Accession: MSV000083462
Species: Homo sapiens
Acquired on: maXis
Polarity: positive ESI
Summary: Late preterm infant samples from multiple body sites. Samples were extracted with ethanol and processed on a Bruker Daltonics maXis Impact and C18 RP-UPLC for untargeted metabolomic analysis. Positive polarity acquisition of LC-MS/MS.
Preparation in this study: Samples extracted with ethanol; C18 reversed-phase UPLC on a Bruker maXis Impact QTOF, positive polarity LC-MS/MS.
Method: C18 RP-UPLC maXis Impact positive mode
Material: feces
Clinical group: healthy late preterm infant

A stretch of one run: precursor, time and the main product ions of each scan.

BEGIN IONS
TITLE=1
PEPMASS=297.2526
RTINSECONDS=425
67.058 6
79.059 5
81.074 21
83.089 4
93.073 8
95.089 34
96.092 3
107.089 9
109.106 16
113.063 5
121.106 7
135.121 9
141.132 6
151.153 5
153.133 6
155.147 3
169.128 11
169.165 33
183.144 100
184.146 8
251.244 14
252.248 3
279.243 4
END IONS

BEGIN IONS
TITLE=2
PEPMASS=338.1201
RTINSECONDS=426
95.090 44
105.035 43
109.105 35
273.112 44
303.197 52
338.119 100
END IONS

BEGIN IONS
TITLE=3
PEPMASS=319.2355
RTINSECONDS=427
84.020 6
93.022 8
95.088 7
112.032 40
112.996 7
121.038 12
131.006 41
149.017 78
149.065 7
150.068 5
151.073 7
153.134 6
165.076 6
167.028 33
183.143 5
223.057 39
267.172 12
273.108 8
285.187 25
285.249 5
286.187 5
303.194 100
304.198 11
319.236 68
END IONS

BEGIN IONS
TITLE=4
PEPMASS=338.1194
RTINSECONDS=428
81.074 25
174.081 36
197.018 26
212.991 23
255.097 28
273.111 50
303.195 75
338.119 100
END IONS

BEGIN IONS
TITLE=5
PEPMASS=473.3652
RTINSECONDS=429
85.103 3
89.064 5
105.037 3
112.032 29
121.038 9
131.007 4
133.091 7
149.016 7
167.030 5
174.079 3
177.117 4
217.136 22
218.135 3
223.058 18
251.088 4
261.124 3
285.185 4
303.195 17
321.205 3
322.238 21
322.740 10
353.211 4
359.224 11
371.228 3
377.235 8
427.335 4
471.309 3
473.362 100
END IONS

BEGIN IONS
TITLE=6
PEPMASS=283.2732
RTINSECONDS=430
69.074 40
79.058 20
81.073 47
83.051 10
83.089 70
85.104 18
93.073 79
95.089 77
97.068 48
97.106 59
107.089 65
109.106 52
111.084 35
111.121 11
121.105 71
123.121 12
125.100 46
135.121 100
136.125 14
139.116 25
149.137 69
153.132 24
163.154 36
177.169 30
181.165 11
191.186 19
205.200 11
247.252 21
END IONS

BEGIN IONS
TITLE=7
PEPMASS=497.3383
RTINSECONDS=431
71.089 2
80.058 1
85.101 1
87.049 2
89.063 5
107.088 1
124.086 1
133.091 6
177.117 3
221.146 1
251.089 1
261.120 2
277.107 2
289.170 2
303.196 1
317.190 2
335.203 4
339.234 3
357.243 2
419.236 1
494.329 18
494.828 11
495.338 6
497.337 100
END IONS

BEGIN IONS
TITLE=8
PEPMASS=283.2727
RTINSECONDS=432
67.059 11
69.073 52
79.058 33
81.073 55
83.053 13
83.089 90
85.104 14
93.073 76
95.089 90
97.068 57
97.105 74
107.089 90
109.104 46
111.084 44
111.120 22
121.105 93
122.111 10
123.120 15
125.100 36
135.121 100
139.116 42
149.138 78
153.132 22
163.153 38
167.149 20
177.169 26
191.186 17
247.250 16
END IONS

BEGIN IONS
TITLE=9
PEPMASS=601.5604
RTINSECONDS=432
97.105 8
125.100 9
133.090 11
135.121 9
139.117 13
149.138 14
153.132 14
163.154 11
167.148 10
171.143 9
177.168 7
181.164 12
185.160 10
191.186 9
195.181 13
199.174 9
209.197 10
213.192 10
233.086 38
247.249 46
248.253 8
265.261 82
266.265 17
283.273 100
284.276 24
381.107 43
382.109 7
479.182 15
END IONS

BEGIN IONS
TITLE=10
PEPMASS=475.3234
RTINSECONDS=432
85.105 3
89.063 6
105.039 3
112.032 5
121.038 3
131.006 2
133.090 9
144.080 2
149.018 3
177.120 4
217.134 5
223.054 7
233.081 3
285.185 4
303.193 10
322.239 14
322.735 3
328.174 3
340.237 2
359.223 6
360.230 2
375.258 2
377.235 5
450.803 3
472.312 19
472.815 18
473.359 24
475.324 100
END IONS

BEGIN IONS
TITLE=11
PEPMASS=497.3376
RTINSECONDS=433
73.031 1
85.105 2
89.063 7
105.036 1
112.032 1
133.091 8
144.082 1
149.017 3
177.118 5
217.137 2
223.053 2
233.077 1
277.110 2
285.183 2
289.172 3
303.191 3
321.131 2
335.200 1
347.246 4
377.228 2
472.316 2
494.329 16
494.829 14
495.326 5
497.336 100
END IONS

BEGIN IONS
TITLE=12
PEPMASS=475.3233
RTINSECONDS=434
85.105 4
89.063 6
105.036 3
112.033 10
131.005 5
133.090 9
144.081 4
149.016 10
167.028 7
177.117 5
217.135 22
223.055 13
226.139 8
285.186 7
285.253 4
303.194 27
304.199 4
322.237 24
322.742 12
328.175 3
359.221 16
360.223 3
377.235 9
472.313 26
472.815 21
473.316 8
473.358 13
475.323 100
END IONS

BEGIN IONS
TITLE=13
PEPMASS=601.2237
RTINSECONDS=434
89.063 2
133.090 3
149.137 1
167.148 1
171.144 2
177.117 2
177.171 1
181.164 2
185.160 2
199.175 1
209.197 1
211.212 2
233.086 16
234.090 2
247.249 6
248.253 1
261.120 2
265.261 10
266.265 2
283.273 15
284.275 3
285.251 2
365.148 2
381.107 19
382.110 5
479.184 13
480.185 3
601.224 100
END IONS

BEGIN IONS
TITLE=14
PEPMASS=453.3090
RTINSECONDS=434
73.033 2
85.104 4
89.063 14
97.105 2
102.072 3
133.090 13
163.035 3
177.119 4
189.049 2
205.058 2
207.059 4
218.105 2
221.142 2
233.081 2
241.225 2
251.090 2
277.105 4
303.119 2
333.197 3
377.232 2
428.281 2
428.786 3
450.299 45
450.801 23
451.301 10
451.804 2
453.309 100
END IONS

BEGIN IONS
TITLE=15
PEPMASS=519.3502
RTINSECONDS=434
85.104 1
89.063 5
90.064 1
133.090 7
144.081 2
163.086 1
166.096 1
177.117 4
184.077 1
251.089 1
333.197 2
375.211 1
516.342 13
516.842 10
517.388 28
519.350 100
END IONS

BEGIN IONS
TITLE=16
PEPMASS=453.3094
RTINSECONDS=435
71.090 2
85.106 2
89.063 9
97.105 2
102.069 3
105.034 2
109.103 2
131.075 2
133.089 11
144.080 2
159.121 2
166.095 2
177.119 4
178.120 1
207.058 4
233.075 2
251.087 6
277.107 4
289.169 2
321.128 2
365.162 2
428.791 3
450.227 2
450.299 36
450.800 28
451.299 9
453.309 100
END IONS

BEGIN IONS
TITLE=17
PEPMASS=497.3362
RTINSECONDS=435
85.105 3
89.063 5
102.070 2
133.090 10
144.084 3
149.018 2
166.098 1
177.119 5
196.118 2
221.146 2
223.057 2
251.088 2
277.109 1
289.169 2
303.194 3
317.187 1
333.199 2
335.200 2
347.247 3
443.343 1
472.317 2
481.281 1
494.328 20
494.828 9
495.327 6
497.336 100
END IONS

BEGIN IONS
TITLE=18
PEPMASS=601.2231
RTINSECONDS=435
89.063 3
133.090 6
134.092 1
155.016 1
163.078 1
166.096 1
177.118 2
233.085 24
234.088 4
261.120 2
261.232 1
283.271 1
333.198 1
341.319 2
365.149 5
381.107 29
382.110 6
407.224 1
428.281 1
479.184 12
480.188 3
599.374 1
601.223 100
END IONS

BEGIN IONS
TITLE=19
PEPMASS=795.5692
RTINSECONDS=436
133.091 1
793.549 1
795.570 100
END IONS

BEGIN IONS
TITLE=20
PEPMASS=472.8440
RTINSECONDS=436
71.088 22
73.033 27
85.105 21
89.062 71
112.031 21
133.090 100
144.083 24
149.016 18
154.093 22
166.096 20
177.116 53
217.138 18
223.056 31
233.077 26
251.088 31
277.103 28
289.174 19
303.196 49
304.200 15
322.236 55
333.205 20
359.221 37
377.228 27
450.297 28
471.308 20
471.344 15
END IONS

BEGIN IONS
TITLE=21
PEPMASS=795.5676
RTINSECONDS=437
133.090 1
792.609 1
795.569 100
END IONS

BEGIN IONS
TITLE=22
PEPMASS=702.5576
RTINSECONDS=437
71.089 6
85.105 11
87.047 6
89.062 55
99.121 5
111.121 6
113.136 6
117.093 7
127.151 7
131.074 4
133.089 100
134.093 9
177.118 48
178.120 5
184.078 14
221.144 17
227.245 7
265.174 7
271.272 7
309.201 4
315.298 11
365.146 10
385.193 4
503.322 9
685.529 31
686.535 10
699.433 7
702.557 56
END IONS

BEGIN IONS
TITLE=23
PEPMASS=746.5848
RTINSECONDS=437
85.104 9
87.047 6
89.063 51
99.121 6
113.135 7
117.094 8
125.136 5
127.153 7
131.076 7
133.090 100
134.093 7
161.122 5
175.103 7
177.117 55
178.120 5
183.215 8
184.077 5
221.145 15
227.245 6
265.172 8
271.269 9
309.200 7
315.299 9
547.350 9
729.559 27
730.558 16
743.473 5
746.585 72
END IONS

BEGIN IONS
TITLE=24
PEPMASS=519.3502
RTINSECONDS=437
73.034 1
85.105 2
87.046 2
89.063 6
124.084 1
133.091 8
144.081 3
155.102 1
166.096 2
177.118 5
178.120 1
221.142 1
251.088 1
289.170 2
333.198 2
362.239 1
431.170 1
449.183 1
516.340 10
516.841 10
517.283 1
517.341 6
517.387 17
519.349 100
END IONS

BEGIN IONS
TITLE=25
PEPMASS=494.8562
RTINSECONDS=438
80.057 14
85.104 14
87.048 14
89.062 57
102.071 17
131.072 15
133.089 100
144.083 28
175.102 18
177.119 57
233.079 18
251.089 20
262.132 14
289.168 25
328.169 14
375.214 18
403.226 16
459.313 15
472.312 15
481.277 16
492.312 20
END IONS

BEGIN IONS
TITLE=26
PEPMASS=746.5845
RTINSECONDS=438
71.088 4
85.104 8
87.048 6
89.062 48
99.119 6
113.136 10
117.095 11
127.152 8
131.073 6
133.090 100
134.094 5
175.101 4
177.117 59
178.122 4
183.218 9
221.145 17
227.242 5
265.170 10
271.272 10
283.181 3
309.202 4
315.299 10
353.226 4
547.354 6
729.556 29
730.562 14
743.473 6
746.587 66
END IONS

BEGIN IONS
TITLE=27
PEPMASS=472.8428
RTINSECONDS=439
80.060 19
85.103 36
89.046 16
89.062 66
107.074 19
124.085 20
133.089 100
144.082 16
177.117 46
221.144 16
251.064 19
251.086 27
277.104 36
289.172 23
321.135 15
333.197 17
433.213 22
463.257 22
470.346 26
471.335 20
END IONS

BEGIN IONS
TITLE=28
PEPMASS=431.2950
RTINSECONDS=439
89.062 14
102.071 6
105.036 7
133.089 11
163.033 5
207.059 10
251.088 15
277.107 14
309.289 19
321.133 6
327.171 5
406.271 6
406.775 9
408.273 5
428.285 71
428.784 45
429.289 18
429.329 31
429.785 5
431.293 100
END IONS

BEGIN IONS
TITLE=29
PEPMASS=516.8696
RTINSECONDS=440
71.088 15
80.057 18
89.063 70
105.037 11
122.068 11
124.084 15
133.090 100
144.083 19
166.093 16
177.117 58
178.120 11
221.146 18
251.087 12
277.104 14
289.168 15
333.196 37
375.204 18
377.223 21
514.326 23
514.821 11
515.335 12
END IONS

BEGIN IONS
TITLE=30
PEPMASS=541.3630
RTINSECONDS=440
85.105 2
87.048 1
89.063 7
103.042 1
117.095 1
124.086 1
133.090 8
144.082 3
166.094 1
177.119 4
188.107 1
221.143 1
251.089 1
277.105 1
289.172 2
333.197 1
377.230 1
419.237 1
487.373 1
538.353 12
538.854 6
539.358 2
539.858 1
541.363 100
END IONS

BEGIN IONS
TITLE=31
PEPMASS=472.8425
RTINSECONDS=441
71.089 12
73.032 13
80.058 21
89.062 87
102.073 18
124.083 13
131.075 15
133.090 100
144.082 24
177.118 61
178.118 12
207.061 19
221.142 13
251.088 27
277.102 14
289.168 18
331.181 15
333.198 35
419.241 17
437.251 14
450.299 19
450.800 15
471.303 26
END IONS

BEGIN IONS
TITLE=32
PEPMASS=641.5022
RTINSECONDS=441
71.088 7
85.105 12
87.044 4
89.063 71
99.121 7
105.036 5
111.122 5
113.137 6
127.152 10
131.073 4
133.089 100
134.093 9
177.117 61
183.216 8
221.145 11
227.244 7
255.237 4
265.170 7
271.267 4
311.193 5
315.297 6
329.213 5
337.119 6
459.290 4
597.473 8
639.399 14
639.910 4
641.498 8
END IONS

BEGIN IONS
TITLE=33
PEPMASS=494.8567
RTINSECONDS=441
89.062 74
103.042 11
133.090 100
144.081 18
149.066 14
166.095 11
177.118 56
207.057 11
251.084 23
277.098 13
289.170 14
311.200 14
329.208 14
333.199 32
340.234 12
377.225 16
419.237 17
459.319 13
472.309 18
481.274 11
END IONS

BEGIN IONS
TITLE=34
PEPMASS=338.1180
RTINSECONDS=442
105.037 47
149.015 26
161.071 50
163.033 50
181.047 38
183.081 25
197.024 40
205.098 55
207.060 94
215.028 43
225.068 65
227.112 42
233.077 54
251.087 68
277.102 75
285.073 26
293.220 30
318.217 56
321.135 55
338.119 100
END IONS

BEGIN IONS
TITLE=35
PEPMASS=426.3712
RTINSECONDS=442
83.088 4
85.031 67
89.063 6
144.107 16
207.058 7
218.104 8
233.077 8
251.090 18
265.262 7
277.101 12
278.110 4
321.130 6
355.228 6
367.295 13
373.242 4
406.274 15
406.775 14
426.371 100
END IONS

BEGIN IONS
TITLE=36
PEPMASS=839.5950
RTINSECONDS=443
89.063 1
133.090 2
177.117 1
836.644 1
839.596 100
END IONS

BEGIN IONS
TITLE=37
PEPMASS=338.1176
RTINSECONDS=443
105.039 41
161.070 22
163.033 36
181.043 36
207.060 73
215.029 33
233.076 46
249.126 24
251.087 67
267.062 21
277.100 56
295.115 20
318.218 52
321.128 34
329.215 21
338.120 100
END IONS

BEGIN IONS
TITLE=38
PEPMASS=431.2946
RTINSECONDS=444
89.062 8
133.091 6
207.059 4
233.077 5
251.088 9
277.101 4
321.136 3
406.269 7
428.284 31
428.787 33
429.332 100
431.293 38
END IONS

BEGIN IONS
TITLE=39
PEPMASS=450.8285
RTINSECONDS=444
71.087 19
85.105 37
89.062 69
103.042 18
133.090 100
144.079 28
177.117 53
189.048 33
207.060 33
215.027 19
233.079 24
251.087 57
289.168 38
303.121 20
303.181 17
331.181 19
333.196 25
337.180 19
377.208 18
385.322 35
428.283 76
428.786 58
433.302 21
449.268 20
END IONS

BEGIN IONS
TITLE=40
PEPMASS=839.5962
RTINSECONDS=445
89.064 1
133.091 1
177.117 1
835.642 1
836.646 1
839.595 100
END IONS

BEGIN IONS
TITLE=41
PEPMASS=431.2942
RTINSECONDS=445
85.104 3
89.063 14
124.084 4
133.088 10
183.081 6
189.044 3
207.059 11
233.074 7
251.090 5
274.192 6
277.106 8
295.123 4
309.287 5
311.197 5
321.133 3
355.225 3
406.268 9
406.773 7
428.284 48
428.786 36
429.332 100
431.291 51
END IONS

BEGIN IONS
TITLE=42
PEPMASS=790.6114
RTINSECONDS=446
71.089 6
85.104 8
87.047 4
89.063 50
99.120 8
111.119 4
113.135 8
117.095 10
127.151 6
131.074 5
133.090 100
134.094 8
161.123 6
175.100 7
177.117 51
183.215 21
184.079 34
221.144 16
227.243 7
265.172 8
271.271 11
315.299 9
591.376 6
773.584 21
774.591 9
787.499 10
788.501 4
790.611 59
END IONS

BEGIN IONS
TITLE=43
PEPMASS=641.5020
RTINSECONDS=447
89.062 6
133.090 10
177.117 4
325.208 100
326.212 18
337.114 72
338.117 15
END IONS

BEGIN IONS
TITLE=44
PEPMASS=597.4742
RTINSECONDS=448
71.088 5
85.104 16
87.045 3
89.063 60
90.066 4
99.119 4
105.034 4
107.072 4
113.137 4
127.152 6
131.076 6
133.090 100
134.094 9
175.100 6
177.117 49
183.215 9
221.146 7
227.241 6
271.272 5
325.199 4
371.236 4
384.257 5
415.260 8
595.263 6
595.371 4
END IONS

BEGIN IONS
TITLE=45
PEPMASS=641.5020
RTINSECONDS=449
89.062 9
133.089 16
177.117 6
325.208 100
326.212 17
337.114 70
338.117 15
END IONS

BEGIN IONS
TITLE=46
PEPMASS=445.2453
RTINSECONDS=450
179.073 9
259.042 8
315.106 9
333.118 6
389.181 13
443.347 100
445.245 28
END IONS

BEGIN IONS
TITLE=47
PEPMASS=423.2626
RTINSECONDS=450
134.988 10
152.999 45
162.984 34
180.995 100
181.998 4
199.006 18
237.059 4
END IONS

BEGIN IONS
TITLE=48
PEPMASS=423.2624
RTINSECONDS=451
134.988 9
152.999 45
162.984 37
180.995 100
181.998 4
199.005 17
237.059 5
END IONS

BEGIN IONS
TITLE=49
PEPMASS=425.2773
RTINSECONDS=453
134.987 12
152.999 57
162.983 38
180.995 100
181.996 4
199.006 11
237.058 4
425.277 36
END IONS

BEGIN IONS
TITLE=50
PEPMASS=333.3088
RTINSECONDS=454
69.073 6
77.041 4
81.073 7
85.105 4
89.063 8
91.058 8
95.087 7
105.036 28
119.090 6
149.064 100
150.066 10
151.100 5
161.137 5
263.242 4
END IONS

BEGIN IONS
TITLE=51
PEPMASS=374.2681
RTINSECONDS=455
67.059 5
81.074 9
93.023 5
95.087 11
109.106 6
112.032 21
121.036 8
121.105 4
131.005 45
133.106 4
149.016 62
149.062 12
149.139 5
151.153 4
161.136 5
163.153 4
167.027 32
197.125 7
206.131 9
223.054 15
243.150 6
263.244 7
319.200 21
320.202 5
337.214 100
338.217 19
355.225 15
356.226 4
END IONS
